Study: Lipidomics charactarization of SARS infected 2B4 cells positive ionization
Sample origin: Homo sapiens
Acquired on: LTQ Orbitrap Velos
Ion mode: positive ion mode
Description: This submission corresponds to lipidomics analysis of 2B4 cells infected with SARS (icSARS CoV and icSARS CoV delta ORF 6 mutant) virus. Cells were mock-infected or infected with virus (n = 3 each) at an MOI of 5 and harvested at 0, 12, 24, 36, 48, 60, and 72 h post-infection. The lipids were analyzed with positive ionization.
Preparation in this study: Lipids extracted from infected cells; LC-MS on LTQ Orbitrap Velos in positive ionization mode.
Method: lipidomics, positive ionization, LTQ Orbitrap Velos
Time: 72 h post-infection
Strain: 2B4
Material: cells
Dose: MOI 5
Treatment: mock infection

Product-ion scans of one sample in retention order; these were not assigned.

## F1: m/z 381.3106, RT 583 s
peaks = [(293.180,4),(311.143,8),(325.152,7),(328.224,17),(329.182,8),(335.141,11),(345.184,8),(346.217,72),(347.198,10),(353.148,6),(363.197,100),(364.222,90)]

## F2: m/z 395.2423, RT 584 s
peaks = [(133.003,7),(201.037,9),(211.151,6),(221.062,47),(228.101,6),(233.105,7),(235.163,8),(245.109,9),(277.139,18),(281.227,12),(289.168,8),(295.098,6),(321.165,11),(325.252,6),(335.119,6),(339.155,26),(349.189,18),(359.118,8),(363.106,7),(367.086,7),(377.169,100),(378.149,13)]

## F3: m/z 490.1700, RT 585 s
peaks = [(132.972,9),(135.030,6),(209.097,9),(279.093,20),(281.074,10),(297.063,13),(305.153,6),(339.176,4),(340.106,21),(401.166,5),(409.227,7),(413.186,6),(426.271,5),(427.171,20),(431.198,5),(434.314,4),(444.176,40),(455.227,27),(471.314,6),(472.208,68),(473.215,100),(481.343,7)]

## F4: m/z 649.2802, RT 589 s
peaks = [(420.146,14),(512.196,44),(514.227,30),(530.203,62),(532.270,22),(558.186,100),(576.179,84),(588.315,14),(614.274,31),(631.386,17),(632.314,32)]

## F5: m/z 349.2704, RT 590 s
peaks = [(235.129,31),(279.156,100),(303.167,13),(305.164,6),(317.079,16),(321.119,5),(331.153,23)]

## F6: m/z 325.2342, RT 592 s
peaks = [(133.000,8),(208.131,6),(251.109,4),(255.100,8),(265.133,7),(269.100,35),(279.172,100),(283.113,4),(289.156,5),(293.161,9),(297.104,7),(307.158,67),(308.225,27)]

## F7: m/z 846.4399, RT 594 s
peaks = [(415.240,100),(432.312,43),(459.351,10),(503.420,7),(505.970,6),(586.611,4),(619.343,4),(658.281,5),(661.649,54),(712.429,5),(733.283,4),(755.423,5),(765.430,5),(793.489,8),(802.340,6),(811.416,16),(827.924,6),(828.544,19),(829.337,23)]

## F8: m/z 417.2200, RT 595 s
peaks = [(91.052,4),(119.050,100),(120.045,70),(121.050,17),(126.985,8),(133.006,5),(278.084,5),(279.096,7),(295.099,6),(296.088,17),(297.096,23),(399.190,5)]

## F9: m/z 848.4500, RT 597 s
peaks = [(222.019,17),(415.244,24),(416.205,34),(417.281,21),(433.290,19),(434.306,17),(588.606,14),(649.585,51),(663.622,85),(715.357,20),(739.336,16),(747.639,61),(761.628,28),(767.341,18),(785.478,40),(804.436,22),(805.422,21),(812.745,22),(813.405,61),(829.489,21),(830.490,100),(831.491,88)]

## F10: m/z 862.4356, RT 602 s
peaks = [(413.267,11),(432.298,17),(448.299,15),(547.334,15),(647.363,13),(651.703,25),(677.562,64),(729.299,18),(744.177,12),(751.540,9),(753.288,9),(764.574,9),(775.527,11),(781.248,12),(792.430,10),(806.370,12),(809.500,16),(816.478,12),(818.542,16),(827.211,100),(844.483,90),(845.500,99)]

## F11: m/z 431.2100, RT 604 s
peaks = [(119.037,27),(135.022,100),(279.124,10),(281.140,4),(297.088,56),(413.168,18)]

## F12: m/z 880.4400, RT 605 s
peaks = [(450.193,12),(450.816,7),(547.439,6),(605.347,4),(664.659,7),(665.329,100),(666.030,10),(695.582,6),(761.449,5),(820.209,7),(827.549,10),(845.489,26),(848.322,5),(862.398,15),(863.509,18),(871.586,4)]

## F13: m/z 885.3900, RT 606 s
peaks = [(282.970,7),(453.208,69),(454.196,100),(455.211,71),(625.579,23),(867.434,8),(868.380,5)]

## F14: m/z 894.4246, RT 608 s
peaks = [(464.194,10),(568.341,10),(570.263,10),(579.360,9),(633.516,9),(634.483,11),(641.531,10),(709.493,26),(710.459,12),(759.394,13),(760.366,13),(780.114,12),(794.432,12),(805.540,13),(834.554,13),(848.472,11),(849.368,9),(851.395,14),(859.420,50),(866.394,10),(876.487,100),(877.492,96)]

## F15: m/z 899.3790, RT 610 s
peaks = [(453.205,84),(469.119,38),(487.115,8),(527.299,11),(601.313,36),(603.181,15),(619.301,28),(625.662,9),(639.645,13),(749.369,17),(785.334,11),(808.534,9),(809.569,12),(811.432,9),(843.406,23),(853.680,19),(855.665,11),(863.705,11),(864.541,19),(881.396,100),(882.613,25),(883.263,13)]

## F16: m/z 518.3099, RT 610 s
peaks = [(173.041,7),(184.029,10),(297.176,10),(442.323,6),(445.152,5),(461.309,6),(462.269,9),(465.218,25),(472.197,8),(483.305,94),(499.345,6),(500.329,55),(501.245,100),(501.988,4),(509.701,8)]

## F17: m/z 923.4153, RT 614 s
peaks = [(475.143,10),(493.188,26),(617.481,11),(625.367,12),(641.849,14),(649.420,10),(663.498,33),(759.213,9),(773.362,24),(789.264,14),(802.900,27),(809.496,23),(837.413,9),(846.927,10),(851.711,10),(870.369,8),(877.686,13),(887.416,10),(893.396,18),(895.755,13),(905.620,100),(906.589,32)]

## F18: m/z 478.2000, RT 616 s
peaks = [(119.048,72),(120.032,41),(121.013,11),(132.989,10),(251.100,18),(252.081,13),(253.108,15),(267.080,6),(269.056,7),(279.066,9),(280.093,12),(281.077,13),(299.092,6),(357.072,9),(358.082,17),(415.189,28),(430.178,9),(431.225,8),(432.196,100),(459.370,6),(460.197,37),(461.246,36)]

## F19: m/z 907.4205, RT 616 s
peaks = [(102.057,6),(123.997,5),(146.152,5),(155.131,5),(181.796,7),(254.149,6),(283.018,100),(286.989,11),(507.942,7),(625.516,9),(647.494,10),(691.463,7),(757.284,7),(861.494,7),(863.596,6)]

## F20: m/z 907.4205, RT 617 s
peaks = [(283.065,14),(585.311,6),(625.574,9),(647.534,100),(649.625,4),(757.443,12),(773.357,12),(889.376,13),(890.372,8),(907.411,43)]

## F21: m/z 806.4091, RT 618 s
peaks = [(113.060,7),(135.080,16),(177.955,4),(184.073,100),(247.031,4),(336.064,4),(339.289,6),(341.301,5),(383.316,4),(513.872,4),(621.543,10),(675.893,5),(719.460,12),(728.897,5),(786.054,4),(788.727,4)]

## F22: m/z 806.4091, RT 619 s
peaks = [(184.042,7),(603.551,12),(607.578,14),(621.513,57),(652.674,7),(701.466,6),(719.514,11),(743.328,4),(753.409,5),(762.606,4),(770.506,6),(771.416,100),(788.356,28),(789.381,30)]

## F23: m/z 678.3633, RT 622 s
peaks = [(183.990,22),(493.252,41),(617.342,5),(618.396,4),(632.169,5),(643.285,14),(660.293,29),(661.411,100)]

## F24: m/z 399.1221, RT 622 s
peaks = [(119.039,40),(133.012,11),(187.076,18),(195.033,8),(199.117,5),(203.153,5),(213.032,12),(249.073,31),(284.159,6),(285.103,23),(297.137,40),(299.123,29),(329.126,18),(343.144,5),(353.205,10),(357.111,5),(363.199,13),(369.232,4),(371.214,5),(381.195,100),(382.210,8),(399.121,25)]

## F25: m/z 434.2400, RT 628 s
peaks = [(323.132,16),(367.240,5),(416.186,12),(417.220,100)]

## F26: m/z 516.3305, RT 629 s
peaks = [(138.017,8),(293.132,6),(375.222,16),(382.260,7),(415.202,15),(416.244,5),(460.348,13),(470.184,10),(481.268,18),(486.322,7),(498.298,36),(499.256,100)]

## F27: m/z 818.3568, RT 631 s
peaks = [(421.176,4),(653.358,7),(671.298,7),(711.387,4),(729.335,25),(783.334,100),(801.445,11)]

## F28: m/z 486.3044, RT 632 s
peaks = [(237.171,5),(238.196,5),(338.126,7),(352.228,5),(360.185,7),(392.174,6),(395.212,8),(397.345,5),(410.085,6),(412.247,5),(413.252,14),(415.314,8),(423.231,5),(428.469,5),(430.226,6),(440.252,8),(450.268,7),(451.332,68),(456.357,5),(468.259,63),(469.307,100),(486.298,7)]

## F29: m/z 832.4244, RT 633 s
peaks = [(295.204,15),(339.236,10),(355.228,16),(383.296,9),(417.267,20),(437.169,52),(438.239,41),(457.304,10),(519.313,13),(581.370,9),(647.652,12),(696.476,11),(733.558,10),(739.258,9),(741.365,12),(751.338,18),(756.534,10),(773.476,9),(779.488,10),(781.883,15),(797.365,100),(815.171,75)]

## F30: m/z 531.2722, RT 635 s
peaks = [(119.073,36),(133.035,33),(157.033,5),(199.062,5),(217.081,6),(235.134,67),(237.119,9),(243.079,32),(247.089,5),(261.087,12),(279.079,15),(295.094,5),(307.091,71),(397.198,54),(411.179,100)]

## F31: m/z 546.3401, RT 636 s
peaks = [(415.277,14),(433.266,6),(453.192,11),(511.256,9),(516.308,4),(528.267,14),(529.369,100)]

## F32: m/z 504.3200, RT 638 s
peaks = [(413.286,5),(415.229,40),(416.166,4),(417.203,6),(419.218,16),(430.241,6),(459.303,5),(469.224,36),(486.226,16),(487.224,100)]

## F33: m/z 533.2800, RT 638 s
peaks = [(119.085,100),(120.089,52),(121.092,6),(133.064,12),(134.068,6),(179.057,5),(273.043,14),(419.228,22),(437.235,9),(439.233,5)]

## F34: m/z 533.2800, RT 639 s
peaks = [(119.041,48),(120.022,25),(132.997,38),(134.012,18),(235.106,53),(236.113,64),(237.106,23),(243.047,26),(244.074,29),(245.062,11),(279.082,15),(280.081,17),(307.081,53),(308.091,66),(309.112,23),(397.182,22),(398.194,57),(399.177,24),(411.166,34),(412.166,100),(413.166,54),(515.280,39)]

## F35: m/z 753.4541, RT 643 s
peaks = [(233.125,15),(279.188,13),(293.154,20),(339.066,44),(392.323,12),(393.197,8),(437.251,7),(455.234,12),(612.621,5),(618.290,5),(619.212,9),(635.413,6),(639.210,9),(693.428,74),(697.402,12),(709.470,7),(717.877,8),(718.508,12),(723.475,12),(735.300,75),(736.464,100),(737.619,6)]

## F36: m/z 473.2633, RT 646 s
peaks = [(119.029,10),(132.964,7),(177.084,4),(235.138,11),(279.184,21),(323.230,4),(373.106,4),(385.194,17),(399.137,100),(403.133,39),(413.290,7),(415.286,5),(416.136,7),(417.193,13),(427.145,53),(429.251,8),(437.285,9),(438.297,6),(441.204,4),(453.176,7),(455.216,65),(456.169,34)]

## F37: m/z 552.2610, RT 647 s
peaks = [(119.974,14),(137.950,44),(415.171,9),(418.186,4),(516.236,11),(517.255,6),(534.225,100),(535.265,15),(543.500,7)]

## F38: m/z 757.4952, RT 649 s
peaks = [(184.070,14),(281.075,9),(339.331,12),(343.108,82),(437.167,32),(453.239,9),(503.258,17),(603.543,60),(604.430,7),(622.659,7),(623.297,21),(624.302,8),(666.241,8),(701.349,10),(704.435,10),(711.408,20),(713.349,10),(721.443,13),(722.387,45),(729.435,8),(739.395,100),(740.479,81)]

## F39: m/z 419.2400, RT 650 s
peaks = [(119.022,83),(120.028,100),(121.033,50),(122.019,7),(126.972,5),(133.983,6),(135.085,7),(279.043,5),(280.080,7),(281.116,7),(283.147,11),(297.097,11),(298.096,25),(299.061,23),(345.216,5),(349.186,5),(363.118,32),(373.249,10),(383.179,30),(391.185,5),(401.144,68),(402.247,15)]

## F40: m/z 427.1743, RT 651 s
peaks = [(97.034,4),(126.987,5),(133.012,21),(247.048,19),(259.050,14),(277.055,100),(409.182,27)]

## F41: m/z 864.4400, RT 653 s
peaks = [(441.349,11),(540.761,11),(565.212,7),(605.922,8),(653.530,45),(654.159,6),(665.529,12),(679.677,66),(728.133,14),(760.023,11),(777.592,7),(801.542,10),(804.591,10),(808.550,10),(819.426,8),(820.539,12),(829.383,49),(834.535,10),(836.501,8),(846.475,75),(847.595,100),(856.188,6)]

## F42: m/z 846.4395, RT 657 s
peaks = [(415.290,100),(432.269,92),(469.273,5),(661.701,10),(693.866,5),(745.993,14),(790.543,9),(811.521,10)]

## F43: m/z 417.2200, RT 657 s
peaks = [(119.085,100),(120.089,62),(121.092,17)]

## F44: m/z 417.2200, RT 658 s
peaks = [(119.040,100),(120.035,70),(121.033,19),(126.990,7),(133.033,5),(278.059,5),(279.086,8),(295.072,5),(296.091,16),(297.098,26)]

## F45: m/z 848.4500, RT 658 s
peaks = [(383.078,67),(416.303,100),(417.203,63),(432.323,38),(433.263,48),(434.284,62),(478.419,25),(634.527,26),(641.539,25),(649.574,61),(682.418,24),(737.126,21),(747.557,46),(751.264,20),(760.667,20),(764.054,33),(767.256,69),(768.982,37),(793.559,44),(813.507,58),(830.556,69),(831.485,20)]

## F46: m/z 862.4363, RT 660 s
peaks = [(413.292,12),(432.352,14),(447.184,14),(448.094,22),(520.765,13),(545.562,11),(560.590,17),(580.770,16),(611.446,14),(651.512,13),(655.706,25),(677.698,67),(709.517,12),(711.590,20),(768.167,12),(774.514,14),(792.416,24),(799.521,15),(809.612,30),(819.501,29),(827.555,100),(844.503,85)]

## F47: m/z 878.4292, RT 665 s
peaks = [(466.289,10),(536.558,11),(558.409,10),(563.379,22),(571.263,14),(627.285,12),(651.443,12),(667.227,12),(679.606,13),(727.443,23),(744.339,43),(767.231,12),(787.385,9),(797.555,13),(802.385,12),(803.148,16),(818.667,14),(819.587,15),(843.457,24),(860.557,100),(861.378,38),(866.504,31)]

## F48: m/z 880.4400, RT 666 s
peaks = [(434.351,9),(449.289,9),(465.272,7),(469.234,8),(643.360,12),(679.315,8),(695.454,15),(734.634,10),(743.272,8),(746.457,8),(786.309,7),(792.497,10),(793.565,30),(809.648,8),(824.221,13),(827.384,8),(834.467,19),(840.449,12),(844.438,12),(845.509,78),(862.598,100),(863.531,43)]

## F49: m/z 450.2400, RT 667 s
peaks = [(119.085,7),(125.000,5),(133.065,9),(135.080,42),(184.072,6),(209.117,100),(259.169,21),(260.172,6),(265.179,30),(433.163,6)]

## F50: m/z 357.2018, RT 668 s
peaks = [(119.064,6),(126.037,11),(161.140,5),(184.064,77),(195.061,70),(213.059,100),(223.068,18),(238.105,15),(241.080,9),(251.080,5),(266.075,71),(269.089,12),(283.152,5),(284.072,12),(297.117,7),(301.082,11),(311.222,9),(321.264,12),(322.121,5),(329.212,5),(339.180,59),(340.161,6)]

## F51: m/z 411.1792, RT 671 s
peaks = [(111.003,10),(133.011,100),(243.036,30),(261.044,36),(277.052,10),(393.185,15)]

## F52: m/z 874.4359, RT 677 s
peaks = [(559.333,8),(569.230,21),(606.873,8),(614.663,9),(689.704,25),(740.339,28),(741.319,100),(765.445,4),(773.641,8),(787.476,8),(811.190,5),(814.546,4),(829.440,4),(839.499,26),(843.271,4),(856.425,26),(857.347,38)]

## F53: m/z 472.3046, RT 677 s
peaks = [(283.099,5),(329.086,76),(378.093,5),(409.217,5),(412.191,6),(415.219,8),(416.140,7),(426.177,12),(428.270,5),(437.203,10),(442.295,6),(454.219,44),(455.235,100),(455.890,5)]

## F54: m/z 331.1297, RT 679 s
peaks = [(83.035,8),(174.974,53),(181.011,5),(227.089,7),(231.061,34),(249.093,4),(275.047,100),(285.156,5),(303.242,4),(312.232,5),(313.197,35)]

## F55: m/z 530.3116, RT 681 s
peaks = [(191.115,10),(361.185,9),(363.148,20),(379.215,7),(389.319,11),(415.232,5),(437.251,8),(443.194,5),(453.998,9),(457.188,10),(459.359,5),(470.314,8),(474.270,5),(484.231,9),(494.440,5),(495.233,21),(496.064,9),(500.323,12),(511.206,12),(512.286,70),(513.230,100),(521.352,12)]

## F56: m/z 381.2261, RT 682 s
peaks = [(179.047,16),(209.039,7),(261.105,5),(263.134,14),(279.107,15),(307.154,12),(321.167,5),(325.120,7),(335.187,7),(345.193,6),(353.178,4),(363.189,100),(364.206,9)]

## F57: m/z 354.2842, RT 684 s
peaks = [(103.056,100),(175.067,77),(337.163,46)]

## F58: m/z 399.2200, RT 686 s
peaks = [(119.066,100),(129.023,8),(133.011,5),(261.096,20),(263.137,14),(279.103,31),(299.157,6),(381.248,15)]

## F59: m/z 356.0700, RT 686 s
peaks = [(91.057,18),(268.000,5),(268.978,5),(269.978,8),(285.009,52),(286.009,100),(356.070,92)]

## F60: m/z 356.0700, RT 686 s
peaks = [(103.045,100),(104.062,44),(105.052,9),(175.065,56),(176.069,53),(177.072,16),(266.941,66),(267.952,55),(284.966,10),(285.952,6),(337.176,15),(338.183,62),(339.157,26),(340.029,6)]

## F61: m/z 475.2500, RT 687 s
peaks = [(133.015,14),(133.999,6),(363.141,11),(415.252,5),(416.207,18),(419.220,100),(457.203,15),(458.233,55)]

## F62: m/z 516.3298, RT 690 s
peaks = [(373.101,23),(443.203,38),(457.181,18),(498.291,9),(499.282,100)]

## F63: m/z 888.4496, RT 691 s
peaks = [(282.971,100),(284.076,19),(605.605,19),(606.663,49),(627.630,36),(628.573,100),(629.611,5),(645.598,5),(646.694,11),(703.591,11),(747.387,5),(752.558,4),(796.485,5),(801.529,7),(828.473,4),(844.754,6),(852.523,4),(853.585,26),(870.487,33),(871.431,26)]
